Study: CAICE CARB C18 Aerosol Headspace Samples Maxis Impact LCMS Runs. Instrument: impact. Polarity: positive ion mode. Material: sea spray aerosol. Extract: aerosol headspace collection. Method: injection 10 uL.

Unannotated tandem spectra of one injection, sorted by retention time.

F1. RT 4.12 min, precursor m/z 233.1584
productMz = np.array([49.010,98.977,119.058,121.064,122.047,127.988,128.046,128.991,131.061,131.175,132.068,132.956,133.074,133.097,135.102,142.954,145.076,146.083,148.113,148.980,155.105,156.060,157.079,158.082,159.091,161.109,166.948,171.092,172.101,173.109,185.110,191.004,209.041,215.119,215.154,216.156])
rel_int = np.array([3.5,3.8,9.9,3.3,3.3,3.2,3.3,4.2,29.5,3.6,100.0,13.6,14.6,4.4,3.1,7.3,26.9,5.8,3.2,3.4,3.1,3.6,8.4,8.4,9.2,3.0,5.6,7.2,15.4,5.0,5.4,3.3,3.3,3.1,75.4,15.5])

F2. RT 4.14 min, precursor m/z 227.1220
productMz = np.array([80.958,91.053,103.056,103.079,105.068,106.073,107.084,108.056,109.064,110.068,113.024,113.058,119.083,121.064,121.100,123.079,124.083,129.072,130.075,131.081,131.104,133.074,135.116,139.012,145.100,146.118,149.097,163.108,163.135,165.060,169.084,170.089,171.913,191.102,199.093,201.038])
rel_int = np.array([6.1,11.0,5.6,5.5,11.6,6.3,18.8,6.9,10.3,7.9,6.1,6.1,10.2,6.1,20.1,100.0,19.7,9.8,6.9,6.1,6.5,6.0,5.9,5.5,13.2,6.6,34.2,10.9,5.8,5.9,8.6,6.8,5.8,8.8,5.8,7.4])

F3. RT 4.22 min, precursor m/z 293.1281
productMz = np.array([105.071,114.954,120.093,122.093,126.022,131.059,132.962,134.093,148.976,150.968,158.935,168.927,172.004,172.078,175.997,178.087,178.123,178.919,183.971,184.846,185.931,187.923,189.985,192.138,193.023,193.078,201.085,206.887,209.926,217.081,220.086,228.935,235.096,247.099,274.988,287.341])
rel_int = np.array([10.4,12.1,11.0,11.2,13.9,12.6,11.7,14.1,11.0,18.1,11.7,19.8,10.1,10.8,11.7,12.1,10.4,11.0,12.1,12.6,12.3,11.9,11.0,13.9,11.5,19.4,12.1,11.2,18.5,10.8,11.5,12.8,100.0,70.1,10.6,10.4])

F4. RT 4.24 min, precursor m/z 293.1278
productMz = np.array([105.894,121.099,131.059,132.958,133.961,136.117,147.079,148.983,150.963,153.094,158.941,162.090,167.080,167.917,168.924,169.927,170.132,172.942,173.966,177.056,185.040,186.931,190.125,193.081,195.068,198.062,227.811,229.082,229.935,235.096,235.935,246.956,247.095,258.149,260.153,276.173])
rel_int = np.array([34.1,30.1,28.3,28.9,28.9,28.9,27.7,31.2,27.7,28.3,32.4,28.3,31.2,67.1,40.4,29.5,35.8,30.6,29.5,28.3,30.1,28.3,27.7,76.9,28.3,27.7,33.5,50.8,29.5,100.0,28.3,34.1,97.1,30.1,29.5,30.6])

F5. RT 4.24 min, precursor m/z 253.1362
productMz = np.array([101.058,114.946,119.082,123.077,126.024,127.112,131.025,132.959,134.095,136.077,137.024,137.061,137.092,139.079,140.050,142.955,144.094,150.969,150.991,152.079,153.087,167.152,168.907,171.968,173.128,173.960,185.927,191.971,193.052,195.026,197.089,202.118,231.149,234.148,235.085,251.129])
rel_int = np.array([17.4,24.0,17.4,21.3,17.7,15.6,16.8,100.0,21.6,21.3,16.8,17.1,22.8,30.6,18.6,24.3,24.9,27.6,17.4,16.5,15.6,16.8,16.5,25.2,17.7,53.2,17.7,30.3,16.8,16.8,16.2,15.6,16.8,16.8,17.1,20.7])

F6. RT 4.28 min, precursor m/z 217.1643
productMz = np.array([54.991,66.992,67.921,90.947,92.046,98.975,99.973,106.969,114.947,115.952,116.988,119.061,120.119,122.020,131.061,131.948,132.037,132.068,132.957,133.071,141.080,142.953,145.076,146.082,149.962,150.967,155.053,159.091,173.108,174.109,198.987,211.929])
rel_int = np.array([1.7,1.9,1.7,2.6,2.7,7.7,1.8,1.7,5.3,1.7,1.7,4.7,1.6,1.8,10.4,6.0,1.6,100.0,17.6,10.9,1.6,8.5,31.9,9.0,2.2,7.9,1.6,2.5,3.6,2.1,1.8,1.7])

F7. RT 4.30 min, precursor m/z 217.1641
productMz = np.array([65.005,92.046,98.975,106.895,109.144,114.947,116.007,119.059,123.022,129.049,131.059,131.947,132.068,132.958,133.072,133.962,134.033,139.078,142.952,145.076,146.082,147.037,147.080,150.058,150.968,151.971,155.058,159.089,164.058,166.056,173.960,173.990,174.152,186.051,186.882,192.968])
rel_int = np.array([1.9,2.8,12.1,2.3,1.9,6.2,2.0,8.2,2.4,2.3,12.7,3.1,100.0,16.4,11.7,3.2,2.7,1.9,12.0,48.7,16.0,2.1,2.1,2.1,5.6,2.6,2.7,4.8,2.1,2.0,2.4,1.9,2.1,2.5,2.2,2.1])

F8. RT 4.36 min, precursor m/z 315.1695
productMz = np.array([56.073,110.064,119.058,123.077,123.117,132.958,134.077,136.120,148.930,150.096,154.042,155.011,156.105,161.036,162.018,169.062,169.093,185.105,193.109,198.995,200.032,202.076,207.136,208.957,215.984,216.095,223.046,235.023,235.111,236.130,243.155,255.148,269.094,271.179,277.063,297.195])
rel_int = np.array([59.8,59.8,98.9,95.4,56.3,65.5,62.1,63.2,82.8,88.5,62.1,62.1,69.0,67.8,63.2,69.0,57.5,63.2,71.3,66.7,65.5,63.2,62.1,100.0,69.0,65.5,58.6,70.1,70.1,59.8,61.0,83.9,57.5,64.4,70.1,58.6])

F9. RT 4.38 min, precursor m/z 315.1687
productMz = np.array([91.055,95.084,98.977,106.064,107.093,119.057,123.082,131.059,133.077,133.109,135.038,139.005,149.107,150.965,157.073,158.936,164.961,165.050,173.793,174.055,177.131,182.128,187.050,193.120,197.025,208.952,214.947,218.881,233.109,250.928,259.118,268.198,297.198,298.157,302.333,313.101])
rel_int = np.array([43.1,33.6,54.8,35.8,36.5,100.0,38.7,36.5,47.5,39.4,40.2,34.3,34.3,35.8,36.5,41.6,33.6,43.1,40.9,39.4,40.9,39.4,33.6,35.8,38.0,50.4,37.2,35.0,66.5,35.8,42.3,41.6,38.7,37.2,38.0,39.4])

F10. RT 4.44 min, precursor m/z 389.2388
productMz = np.array([73.002,108.912,109.063,125.093,128.939,131.059,131.084,131.989,136.975,137.056,149.019,157.021,167.046,171.051,175.009,188.984,190.094,237.180,246.241,248.164,255.091,256.029,257.132,258.053,266.130,275.011,278.943,281.089,297.104,318.973,329.035,351.216,357.174,371.198,377.343,387.192])
rel_int = np.array([38.9,44.3,38.2,42.8,38.9,41.2,71.0,43.5,67.2,43.5,71.7,38.9,45.1,46.6,43.5,39.7,39.7,50.4,39.7,38.2,39.7,40.4,66.4,39.7,38.9,39.7,38.9,54.2,39.7,42.8,42.0,67.2,97.0,100.0,45.8,76.4])

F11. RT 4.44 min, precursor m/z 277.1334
productMz = np.array([82.960,98.976,106.066,109.069,119.059,119.081,121.076,122.089,125.100,126.964,128.984,131.034,132.960,135.101,138.984,143.965,150.975,163.995,176.988,185.097,189.093,191.108,191.973,193.079,195.085,200.102,203.104,205.003,215.101,222.120,225.043,231.091,243.152,266.955,269.104,275.176])
rel_int = np.array([8.1,7.0,8.9,6.8,100.0,9.5,9.8,8.0,7.1,7.0,7.8,7.1,12.0,7.3,8.7,6.7,7.4,7.1,11.8,7.1,9.5,7.1,22.2,6.7,8.3,6.7,7.5,7.1,7.8,6.8,7.5,7.1,11.8,7.4,8.9,51.8])

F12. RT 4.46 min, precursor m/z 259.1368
productMz = np.array([63.962,93.045,95.086,98.975,116.059,119.061,123.078,132.957,134.955,137.094,143.058,145.075,146.072,155.013,169.077,170.084,171.091,181.080,182.082,183.092,184.099,185.108,186.113,187.087,187.117,196.100,198.113,199.086,199.121,200.988,209.106,211.124,212.130,223.121,229.128,244.082])
rel_int = np.array([6.8,6.4,6.3,26.8,6.2,6.3,6.4,14.3,6.2,7.2,14.1,42.0,6.9,14.6,27.3,7.0,13.0,9.3,6.2,9.2,32.3,100.0,39.8,17.1,9.2,9.5,10.3,21.2,7.0,6.9,10.9,40.6,9.4,13.1,8.5,6.2])

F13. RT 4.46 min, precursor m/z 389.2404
productMz = np.array([105.069,107.965,120.061,122.098,129.054,132.068,133.076,147.074,149.021,163.122,164.099,174.034,176.084,180.032,185.104,193.128,222.043,232.050,235.105,240.104,241.054,242.059,244.139,253.081,259.060,263.106,266.955,289.119,289.144,301.197,328.223,330.971,331.217,369.179,371.235,387.194])
rel_int = np.array([31.8,30.7,28.4,32.9,25.6,31.8,48.3,30.1,48.3,37.5,30.7,31.3,27.3,25.6,27.8,35.2,26.1,32.4,27.8,39.8,26.1,25.6,29.0,31.8,29.0,29.0,32.4,26.7,35.2,26.7,31.8,29.0,49.4,60.8,27.3,100.0])

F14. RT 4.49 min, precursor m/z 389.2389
productMz = np.array([89.082,98.973,109.067,119.060,125.064,128.900,129.948,132.993,137.094,139.010,147.103,167.100,168.928,170.067,177.070,182.039,184.030,197.123,207.924,221.063,230.152,243.090,247.108,248.079,280.046,280.116,290.054,307.120,315.117,321.193,369.181,370.181,378.808,387.192,387.228,387.304])
rel_int = np.array([33.6,37.5,36.2,57.9,36.8,40.8,31.6,39.5,33.6,52.0,41.5,32.9,31.6,32.9,34.9,33.6,35.5,32.3,32.3,40.8,36.8,35.5,44.1,36.2,46.7,31.6,35.5,32.3,31.6,33.6,58.5,35.5,32.3,100.0,51.3,34.9])

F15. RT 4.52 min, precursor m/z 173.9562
productMz = np.array([89.939,92.048,98.974,100.051,103.012,103.059,104.046,107.116,111.083,112.971,115.054,115.154,116.932,116.974,118.048,119.063,123.009,123.044,125.989,131.060,132.068,132.964,133.035,133.076,144.080,145.076,146.079,153.059,156.986,158.092,159.047,159.094,161.074,168.097,170.097,171.045])
rel_int = np.array([6.6,8.1,8.6,8.3,7.0,6.6,9.8,9.5,8.1,9.6,8.6,7.8,7.8,7.3,8.3,6.8,9.1,9.9,9.3,56.9,100.0,7.1,8.0,8.5,8.3,6.8,9.5,8.0,9.5,6.8,7.0,8.5,7.8,6.8,16.4,9.9])

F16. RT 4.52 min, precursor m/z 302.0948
productMz = np.array([98.975,102.034,103.051,105.856,111.874,114.949,126.959,129.044,129.950,130.047,131.066,137.122,139.010,145.076,147.054,158.079,161.076,173.977,175.038,176.988,189.967,198.085,216.048,219.028,234.103,238.121,243.096,252.105,257.082,258.086,259.096,260.097,261.988,285.078,286.077,286.280])
rel_int = np.array([4.9,4.8,7.4,6.0,4.6,4.7,4.7,28.5,5.1,4.6,8.9,5.4,4.9,7.6,13.6,5.0,5.5,6.0,4.8,6.9,11.0,5.6,5.2,4.9,4.9,6.0,5.5,4.8,100.0,7.8,36.9,7.2,5.3,61.8,11.4,5.5])

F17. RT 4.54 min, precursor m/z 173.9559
productMz = np.array([51.903,92.048,98.975,103.014,104.053,109.063,114.945,115.054,118.055,119.021,121.100,123.084,131.059,132.068,133.031,133.072,139.012,140.010,143.070,145.077,146.084,154.067,155.057,157.063,164.071,169.065])
rel_int = np.array([6.8,6.4,7.0,6.8,6.1,6.6,6.0,6.2,6.4,5.7,6.5,5.6,26.2,100.0,6.2,17.7,6.6,6.6,5.6,14.6,6.0,5.7,7.3,6.9,5.5,6.5])

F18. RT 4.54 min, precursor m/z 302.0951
productMz = np.array([92.000,129.044,130.048,131.059,132.964,139.014,141.055,142.956,143.076,145.108,148.062,160.118,163.109,173.102,177.968,179.078,183.090,184.011,184.098,199.009,200.987,202.897,203.061,209.090,217.107,243.109,243.971,247.103,256.095,257.084,258.082,259.100,260.097,282.247,285.078,286.075])
rel_int = np.array([6.9,21.1,7.6,7.3,7.6,7.4,8.6,8.5,8.6,8.6,7.4,10.5,8.5,7.9,7.3,8.2,8.7,9.0,7.9,7.1,7.1,7.0,7.6,7.4,12.1,9.8,7.7,7.0,8.6,100.0,13.7,33.7,10.5,8.9,23.6,10.5])

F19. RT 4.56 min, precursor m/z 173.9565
productMz = np.array([57.004,98.973,106.087,107.080,112.952,115.960,116.121,116.947,119.061,121.005,121.095,126.966,128.064,130.070,130.109,131.059,132.068,132.962,132.996,133.029,133.074,133.936,139.009,140.024,142.153,142.955,145.076,146.084,155.039,155.086,156.028,157.887,159.031,159.073,160.106,168.091])
rel_int = np.array([7.7,7.7,8.8,8.2,9.0,9.6,8.6,11.2,14.1,10.1,10.1,8.8,10.1,7.5,9.0,31.6,100.0,7.3,9.0,7.7,13.7,8.8,9.9,7.5,7.7,7.7,16.3,11.0,8.6,8.1,9.6,8.6,11.2,8.4,11.0,9.2])

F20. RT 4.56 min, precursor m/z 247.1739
productMz = np.array([75.909,75.980,100.973,116.035,123.079,127.031,129.049,130.082,131.020,131.061,132.068,133.072,135.060,137.026,145.078,146.085,162.090,166.921,167.915,168.068,171.094,171.931,172.986,173.044,173.119,174.983,191.026,207.119,211.107,226.088,227.053,229.171,230.173,231.085,242.102,242.130])
rel_int = np.array([6.7,6.7,6.4,7.7,7.5,6.4,6.4,7.7,7.2,22.5,100.0,16.0,7.6,6.9,14.3,12.0,6.5,6.8,10.3,7.7,12.4,6.9,6.4,7.5,11.2,6.5,8.0,7.1,7.9,8.3,7.2,85.2,16.1,7.1,9.1,6.5])

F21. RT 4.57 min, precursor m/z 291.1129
productMz = np.array([96.061,108.133,119.065,130.999,131.059,131.948,136.011,141.019,148.973,150.910,158.022,163.076,167.921,170.088,173.956,175.112,176.927,178.920,185.929,186.091,191.068,193.048,203.111,204.059,209.929,210.940,216.060,221.084,227.937,246.185,247.100,248.045,255.100,256.130,273.116,276.920])
rel_int = np.array([34.3,36.3,49.7,35.0,100.0,40.5,40.5,35.7,35.7,56.6,42.0,43.3,67.1,34.3,97.2,68.5,39.2,47.5,57.3,35.0,85.3,41.2,88.8,34.3,42.0,48.2,35.0,42.7,36.3,36.3,75.5,34.3,35.7,34.3,65.7,39.2])

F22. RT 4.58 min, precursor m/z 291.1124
productMz = np.array([78.950,109.063,114.990,119.086,122.064,131.064,132.069,132.912,132.957,145.022,146.094,150.916,151.043,158.938,166.074,168.926,169.053,173.044,185.073,185.924,187.927,191.071,203.103,208.064,209.929,213.071,227.932,234.081,243.167,247.096,249.113,254.818,261.116,270.338,289.086,289.164])
rel_int = np.array([31.2,31.2,31.9,35.0,35.7,56.1,45.9,33.1,36.3,33.1,33.8,37.0,36.3,33.8,31.9,86.0,48.4,33.8,32.5,31.2,42.0,89.8,44.6,31.9,32.5,33.8,73.2,35.7,34.4,100.0,49.7,33.1,35.7,31.9,32.5,31.9])

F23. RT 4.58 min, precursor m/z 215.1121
productMz = np.array([114.946,116.921,124.116,130.065,131.057,131.951,132.061,132.958,137.096,142.045,142.952,144.069,145.069,149.133,149.960,150.969,154.066,156.067,157.076,158.083,168.088,169.073,170.085,171.091,172.100,173.102,173.963,181.075,182.084,183.091,185.071,185.106,191.970,197.110,199.115,200.091])
rel_int = np.array([15.9,3.5,3.6,5.3,5.0,9.0,5.4,48.8,5.4,3.5,23.2,11.5,3.5,5.0,5.4,8.3,3.6,12.6,21.7,26.9,3.6,6.1,8.0,43.8,100.0,9.5,7.6,6.7,14.5,4.3,4.8,9.7,5.0,8.6,5.4,6.9])

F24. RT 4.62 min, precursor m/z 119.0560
productMz = np.array([92.046,93.058])
rel_int = np.array([100.0,40.9])

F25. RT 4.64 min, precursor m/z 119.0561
productMz = np.array([46.920,47.989,62.926,70.910,92.045,93.052,119.059])
rel_int = np.array([5.8,10.3,8.0,7.8,12.6,15.7,100.0])

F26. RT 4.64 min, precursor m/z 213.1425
productMz = np.array([87.943,90.945,107.047,107.087,109.097,111.077,113.981,114.948,116.927,117.068,119.084,121.100,122.080,123.117,130.960,132.059,132.959,137.094,138.099,140.961,141.066,142.952,143.958,145.076,150.965,151.111,156.936,158.939,171.963,173.963,173.999,190.971,191.976,195.098,195.143,211.098])
rel_int = np.array([8.0,6.4,6.9,7.6,15.4,7.1,7.1,28.2,14.5,7.1,13.5,17.2,9.2,8.0,11.1,6.9,100.0,35.3,10.7,11.2,7.7,55.1,11.6,7.2,25.7,10.3,7.2,11.7,6.8,15.4,7.3,7.6,11.6,6.9,6.8,11.9])

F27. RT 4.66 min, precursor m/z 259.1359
productMz = np.array([98.974,107.083,110.955,114.948,116.984,119.145,132.964,134.042,135.080,135.906,137.096,142.039,144.068,145.073,148.988,155.003,157.074,158.083,159.007,161.071,171.094,172.099,173.107,174.964,177.009,181.075,183.088,184.098,198.998,200.006,201.109,209.997,219.909,229.073,241.127,243.147])
rel_int = np.array([100.0,14.1,14.3,12.9,14.1,12.2,17.1,12.7,11.7,12.2,12.9,14.5,11.7,12.4,11.5,20.7,15.2,36.6,11.3,12.0,61.3,83.0,62.2,12.2,13.4,12.4,17.7,18.9,14.3,11.5,14.7,12.2,13.1,11.5,21.4,20.0])

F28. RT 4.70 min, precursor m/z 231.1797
productMz = np.array([49.921,57.956,68.064,109.098,114.947,116.133,119.061,121.108,124.988,125.969,131.059,131.100,131.966,132.067,133.072,135.013,136.085,137.096,141.080,144.044,145.075,146.082,147.050,159.092,161.098,170.062,173.107,177.126,178.092,187.123,195.141,213.141,224.128])
rel_int = np.array([1.9,2.0,2.2,3.3,1.9,2.2,5.7,2.1,2.9,2.1,10.4,1.9,2.4,100.0,10.1,2.1,2.0,3.8,1.9,2.0,50.6,10.5,2.0,4.4,3.7,2.2,3.4,2.2,2.1,2.0,2.9,2.4,2.2])

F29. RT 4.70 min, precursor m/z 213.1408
productMz = np.array([90.945,95.085,96.106,105.067,109.067,111.980,114.949,115.956,116.925,119.086,127.170,129.040,129.147,130.029,130.161,130.964,131.950,132.958,137.096,140.961,142.953,145.067,147.057,148.971,149.958,150.969,159.123,167.060,171.093,173.959,173.978,185.078,191.972,197.017,205.876,211.098])
rel_int = np.array([6.4,8.7,7.6,6.5,6.9,7.6,18.0,7.0,10.0,6.5,7.6,6.2,8.4,7.7,7.3,12.0,13.0,100.0,6.2,7.3,44.2,8.3,9.7,15.8,11.2,34.8,8.3,6.1,6.6,6.5,6.6,6.1,9.1,6.1,6.2,10.8])

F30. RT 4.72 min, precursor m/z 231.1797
productMz = np.array([60.010,103.945,105.063,109.098,119.062,126.154,131.060,131.976,132.068,132.954,133.072,134.061,137.096,138.097,142.952,145.076,147.087,149.146,149.961,150.145,156.195,160.095,160.128,173.990,179.166,212.839,214.082,214.921,216.817,217.160,229.136,229.167])
rel_int = np.array([6.1,3.4,3.3,12.3,6.9,3.1,24.7,3.4,100.0,7.1,10.0,3.9,6.0,5.2,4.3,38.8,4.1,3.2,3.3,3.6,3.3,7.3,3.4,4.2,3.8,3.5,3.3,3.4,3.0,3.1,3.1,4.0])

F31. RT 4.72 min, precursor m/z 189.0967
productMz = np.array([56.989,87.984,89.952,92.061,104.992,107.056,108.077,108.990,118.044,119.060,120.057,120.070,122.093,132.072,132.954,133.077,134.058,135.080,135.105,136.931,137.098,139.010,142.953,143.088,145.061,146.020,150.963,151.024,155.091,159.091,169.062,171.086,173.102,179.100,181.056,185.043])
rel_int = np.array([5.4,6.5,6.8,7.0,13.0,5.5,6.8,8.5,6.5,100.0,7.0,9.0,7.1,18.0,6.3,6.0,8.5,6.8,7.1,7.0,6.3,7.4,8.5,7.9,9.2,6.8,6.5,8.2,7.9,5.5,7.8,9.6,5.7,6.2,6.5,7.8])

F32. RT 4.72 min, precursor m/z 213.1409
productMz = np.array([62.979,89.938,96.993,107.080,109.096,111.123,111.982,114.946,116.927,119.086,121.097,122.108,123.079,130.958,131.946,132.957,133.952,135.085,140.955,142.953,143.954,149.959,150.969,158.948,161.074,169.173,171.968,172.104,173.065,177.121,186.116,187.067,199.102,209.973,210.992,211.094])
rel_int = np.array([7.1,7.1,7.3,7.0,8.2,7.7,12.5,38.5,9.8,11.7,7.0,8.3,8.8,8.6,12.6,100.0,8.3,7.3,7.3,44.4,8.8,26.1,16.9,7.9,8.5,7.0,7.4,8.2,7.9,7.6,8.0,12.6,7.1,7.6,7.1,14.6])

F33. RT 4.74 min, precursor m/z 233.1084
productMz = np.array([98.970,104.047,110.019,110.077,110.940,114.943,117.061,119.082,125.044,127.013,130.087,130.927,130.960,131.056,131.953,131.971,132.068,132.957,135.076,142.085,142.951,145.076,146.081,147.084,150.970,156.071,159.096,170.086,171.094,173.105,177.163,189.041,189.107,191.980,208.966,231.187])
rel_int = np.array([4.2,4.3,4.4,4.4,4.9,4.4,5.0,6.2,5.1,4.1,4.9,4.7,4.1,10.5,4.3,4.5,60.2,8.4,4.2,4.3,6.5,12.2,8.0,5.1,4.5,4.3,4.5,6.9,13.4,10.7,4.3,4.5,4.2,4.3,5.3,100.0])

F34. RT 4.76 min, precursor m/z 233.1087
productMz = np.array([76.884,112.988,119.086,122.073,123.007,129.047,130.059,131.057,131.079,131.950,132.066,132.962,133.075,136.998,137.057,142.953,144.068,145.078,146.082,148.116,153.025,153.954,158.142,159.089,160.912,167.077,171.092,173.070,182.053,190.087,191.972,204.884,210.011,218.087,223.028,231.184])
rel_int = np.array([12.2,13.3,11.7,14.6,13.3,14.4,12.8,12.5,14.1,13.0,47.6,23.9,14.1,17.0,12.5,16.2,12.8,44.7,12.2,14.1,11.7,15.7,13.6,12.2,16.2,12.5,68.4,12.0,16.5,11.7,15.7,13.0,15.2,14.9,12.2,100.0])

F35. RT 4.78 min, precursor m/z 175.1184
productMz = np.array([62.902,92.050,96.997,97.945,98.113,103.053,105.008,105.067,107.081,111.058,111.931,115.007,115.052,118.986,120.999,121.095,131.059,132.068,133.071,133.932,134.070,134.958,135.064,136.947,142.070,143.012,145.077,146.077,148.990,149.096,157.063,159.094,160.096,161.031,163.044,172.114])
rel_int = np.array([7.7,9.6,9.9,7.7,11.3,7.5,7.8,7.5,13.0,7.7,8.9,8.9,17.6,7.5,9.0,16.0,29.9,100.0,12.2,11.7,9.4,7.5,7.7,10.4,7.8,7.8,17.9,7.8,7.7,8.7,7.8,13.2,9.9,8.9,7.8,8.5])

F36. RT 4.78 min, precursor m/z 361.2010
productMz = np.array([47.964,107.084,119.059,120.061,133.072,149.036,155.113,157.072,158.895,165.058,169.026,171.077,173.070,175.115,184.049,184.101,188.118,194.114,196.914,198.998,203.021,218.114,225.057,243.158,253.065,261.111,274.984,277.134,279.095,283.183,301.083,311.178,315.198,329.191,343.199,344.211])
rel_int = np.array([14.1,16.7,100.0,33.1,15.1,14.3,13.0,30.5,13.0,15.6,13.5,14.6,13.8,12.8,12.8,13.0,12.8,15.6,13.3,15.9,15.9,13.8,16.9,15.9,13.3,15.1,13.5,13.8,13.0,14.1,14.3,14.1,14.8,43.5,27.6,13.3])

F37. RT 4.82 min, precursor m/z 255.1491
productMz = np.array([90.943,100.938,109.061,114.947,117.076,121.100,122.121,129.065,131.951,131.976,132.958,135.138,136.115,137.096,137.119,139.074,142.953,143.094,144.093,150.970,157.083,159.117,173.130,173.958,173.979,174.013,178.959,179.105,193.989,197.075,197.115,198.073,224.161,227.121,242.083,245.066])
rel_int = np.array([12.7,15.8,17.3,24.3,12.9,28.3,13.6,20.0,14.5,11.2,100.0,11.2,12.7,25.2,12.1,17.5,55.3,14.0,31.2,13.4,11.4,39.3,12.1,25.0,16.7,12.1,12.1,21.7,11.4,12.1,19.5,13.6,11.4,11.4,15.6,12.7])

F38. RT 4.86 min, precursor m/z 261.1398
productMz = np.array([71.051,74.006,94.070,98.975,101.974,116.986,119.060,132.070,133.010,141.092,155.002,158.021,158.903,159.998,161.973,164.106,167.070,171.114,172.975,173.133,174.087,178.087,179.031,180.972,184.099,195.963,201.045,201.141,203.100,203.117,222.972,225.079,229.139,246.105,247.106,259.180])
rel_int = np.array([14.7,14.7,12.9,100.0,11.6,11.6,13.4,17.3,12.9,11.4,11.6,11.6,11.4,11.6,14.7,12.1,11.9,14.2,11.9,11.1,12.4,19.1,11.9,12.9,13.4,15.0,11.6,12.1,15.2,26.9,13.4,14.0,13.4,14.5,16.5,14.0])

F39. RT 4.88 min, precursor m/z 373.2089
productMz = np.array([114.949,115.077,145.097,151.996,159.091,186.081,189.131,202.037,206.115,207.139,209.124,210.112,216.911,229.152,240.080,247.053,253.882,272.947,285.101,287.119,291.126,295.061,311.945,313.067,313.946,315.050,315.163,315.944,322.199,355.951,358.980])
rel_int = np.array([49.5,52.7,55.9,55.9,52.7,65.6,52.7,54.8,60.2,54.8,65.6,51.6,57.0,61.3,51.6,53.8,54.8,100.0,50.5,54.8,52.7,67.7,50.5,50.5,54.8,53.8,50.5,60.2,49.5,66.7,55.9])

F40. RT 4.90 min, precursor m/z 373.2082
productMz = np.array([98.973,119.060,125.989,138.991,144.969,160.025,183.028,191.061,193.076,202.948,208.042,209.021,216.019,219.181,227.959,228.060,229.932,237.174,239.079,241.070,266.179,278.086,287.078,289.915,289.980,290.949,291.944,293.146,301.065,309.148,309.987,311.946,317.076,317.129,331.184,333.955])
rel_int = np.array([70.3,100.0,66.2,64.8,68.9,71.6,67.5,66.2,70.3,67.5,64.8,67.5,64.8,70.3,81.0,71.6,71.6,79.7,68.9,90.5,77.0,77.0,71.6,83.8,68.9,64.8,90.5,66.2,71.6,66.2,67.5,78.4,64.8,74.3,66.2,91.9])
